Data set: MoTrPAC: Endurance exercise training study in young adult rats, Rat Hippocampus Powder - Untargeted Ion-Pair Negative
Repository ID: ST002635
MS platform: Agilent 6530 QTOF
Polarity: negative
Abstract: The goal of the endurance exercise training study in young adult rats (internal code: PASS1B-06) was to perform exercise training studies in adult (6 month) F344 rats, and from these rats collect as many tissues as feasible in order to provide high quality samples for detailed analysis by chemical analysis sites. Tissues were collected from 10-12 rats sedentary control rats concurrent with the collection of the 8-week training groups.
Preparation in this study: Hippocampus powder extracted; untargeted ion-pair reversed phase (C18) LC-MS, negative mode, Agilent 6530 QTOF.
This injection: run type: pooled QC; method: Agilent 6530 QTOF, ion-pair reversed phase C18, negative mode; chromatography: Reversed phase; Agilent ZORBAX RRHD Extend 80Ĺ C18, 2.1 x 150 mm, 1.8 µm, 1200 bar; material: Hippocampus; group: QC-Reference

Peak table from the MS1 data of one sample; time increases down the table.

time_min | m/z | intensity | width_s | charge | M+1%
0.80 | 604.975 | 7.5e2 | 16 | - | -
0.80 | 776.909 | 6.7e2 | 13 | - | -
0.80 | 682.945 | 6.6e2 | 6 | - | -
0.80 | 708.881 | 6.2e2 | 14 | - | -
0.81 | 576.935 | 7.6e2 | 11 | - | -
0.81 | 798.931 | 5.8e2 | 11 | - | -
0.83 | 956.970 | 6.1e2 | 14 | - | -
0.83 | 552.883 | 5.9e2 | 5 | - | -
0.85 | 774.921 | 8.4e2 | 22 | - | -
0.85 | 816.921 | 7.8e2 | 8 | - | -
0.86 | 608.910 | 7.4e2 | 14 | - | -
0.86 | 632.887 | 7.2e2 | 14 | - | -
0.86 | 700.923 | 6.3e2 | 12 | - | -
0.88 | 734.906 | 9.4e2 | 12 | - | -
0.90 | 1038.930 | 1.1e3 | 13 | - | -
0.90 | 612.905 | 6.9e2 | 4 | - | -
0.90 | 1040.037 | 6.3e2 | 6 | - | -
0.91 | 740.945 | 7.5e2 | 8 | - | -
0.93 | 550.889 | 1.0e3 | 20 | - | -
0.93 | 440.971 | 7.2e2 | 7 | - | -
0.93 | 534.915 | 7.1e2 | 5 | - | -
0.93 | 392.966 | 7.0e2 | 9 | - | -
0.95 | 216.854 | 9.2e2 | 15 | - | -
0.96 | 652.923 | 7.9e2 | 12 | - | -
0.98 | 1037.931 | 2.0e3 | 24 | - | -
1.01 | 997.997 | 2.1e3 | 12 | - | -
1.01 | 982.018 | 1.6e3 | 6 | - | -
1.03 | 1005.045 | 2.2e3 | 9 | - | -
1.03 | 1013.980 | 1.3e3 | 5 | - | -
1.06 | 904.966 | 2.2e3 | 11 | - | -
1.08 | 902.996 | 1.7e3 | 9 | - | -
1.08 | 473.108 | 1.7e3 | 7 | - | -
1.08 | 1095.040 | 1.6e3 | 6 | - | -
1.08 | 1013.041 | 1.4e3 | 5 | - | -
1.08 | 1047.124 | 1.4e3 | 4 | - | -
1.08 | 1195.477 | 1.3e3 | 8 | - | -
1.09 | 1035.492 | 2.2e3 | 7 | - | -
1.09 | 918.975 | 2.1e3 | 7 | - | -
1.09 | 1133.467 | 1.8e3 | 5 | - | -
1.09 | 883.120 | 1.8e3 | 7 | - | -
1.09 | 555.110 | 1.8e3 | 7 | - | -
1.09 | 1057.950 | 1.6e3 | 4 | - | -
1.09 | 1145.100 | 1.6e3 | 4 | - | -
1.09 | 960.908 | 1.5e3 | 5 | - | -
1.09 | 698.928 | 1.4e3 | 9 | - | -
1.11 | 1063.094 | 2.2e3 | 7 | - | -
1.11 | 1042.912 | 2.2e3 | 4 | - | -
1.11 | 751.062 | 2.0e3 | 7 | - | -
1.11 | 969.027 | 1.9e3 | 8 | - | -
1.11 | 849.037 | 1.8e3 | 5 | - | -
1.11 | 1010.525 | 1.8e3 | 9 | - | -
1.11 | 571.084 | 1.7e3 | 5 | - | -
1.11 | 1161.072 | 1.6e3 | 5 | - | -
1.11 | 779.066 | 1.1e3 | 4 | - | -
1.13 | 997.067 | 2.1e3 | 9 | - | -
1.13 | 943.068 | 1.8e3 | 5 | - | -
1.13 | 931.041 | 1.4e3 | 5 | - | -
1.14 | 1051.530 | 1.8e3 | 8 | - | -
1.14 | 1104.990 | 1.4e3 | 6 | - | -
1.16 | 1007.007 | 2.2e3 | 8 | - | -
1.16 | 989.064 | 1.7e3 | 5 | - | -
1.18 | 513.031 | 1.5e3 | 11 | - | -
1.18 | 497.057 | 1.5e3 | 8 | - | -
1.18 | 480.983 | 1.2e3 | 5 | - | -
1.23 | 573.221 | 9.9e2 | 5 | - | -
1.23 | 331.127 | 7.9e2 | 7 | - | -
1.24 | 528.106 | 2.2e3 | 4 | - | -
1.24 | 410.128 | 2.2e3 | 3 | - | -
1.24 | 660.158 | 2.1e3 | 4 | 1 | 39
1.24 | 721.177 | 1.6e3 | 5 | - | -
1.24 | 903.151 | 1.4e3 | 4 | - | -
1.24 | 1042.277 | 9.7e2 | 4 | - | -
1.24 | 1030.158 | 6.7e2 | 4 | - | -
1.26 | 374.037 | 2.1e3 | 5 | - | -
1.26 | 1138.268 | 2.0e3 | 5 | - | -
1.26 | 1028.164 | 1.7e3 | 4 | - | -
1.26 | 1021.091 | 1.6e3 | 4 | - | -
1.26 | 1089.150 | 1.6e3 | 4 | - | -
1.26 | 714.106 | 1.6e3 | 4 | - | -
1.26 | 846.194 | 1.5e3 | 4 | - | -
1.26 | 214.049 | 1.3e3 | 7 | - | -
1.26 | 1160.226 | 1.3e3 | 6 | - | -
1.26 | 1153.180 | 1.0e3 | 5 | - | -
1.26 | 1140.272 | 9.9e2 | 4 | - | -
1.26 | 396.015 | 8.3e2 | 4 | - | -
1.26 | 1135.194 | 8.3e2 | 4 | - | -
1.26 | 919.122 | 5.9e2 | 4 | - | -
1.28 | 132.924 | 2.1e3 | 5 | - | -
1.28 | 786.121 | 1.7e3 | 4 | - | -
1.28 | 991.174 | 1.7e3 | 5 | - | -
1.28 | 346.094 | 1.6e3 | 7 | - | -
1.28 | 646.050 | 1.5e3 | 6 | - | -
1.28 | 866.159 | 1.5e3 | 4 | - | -
1.28 | 998.248 | 1.1e3 | 4 | - | -
1.28 | 663.105 | 9.9e2 | 5 | - | -
1.28 | 501.112 | 9.5e2 | 4 | - | -
1.28 | 304.071 | 7.9e2 | 4 | - | -
1.28 | 794.106 | 7.7e2 | 4 | - | -
1.28 | 411.985 | 6.7e2 | 7 | - | -
1.29 | 432.129 | 2.1e3 | 6 | 1 | 30
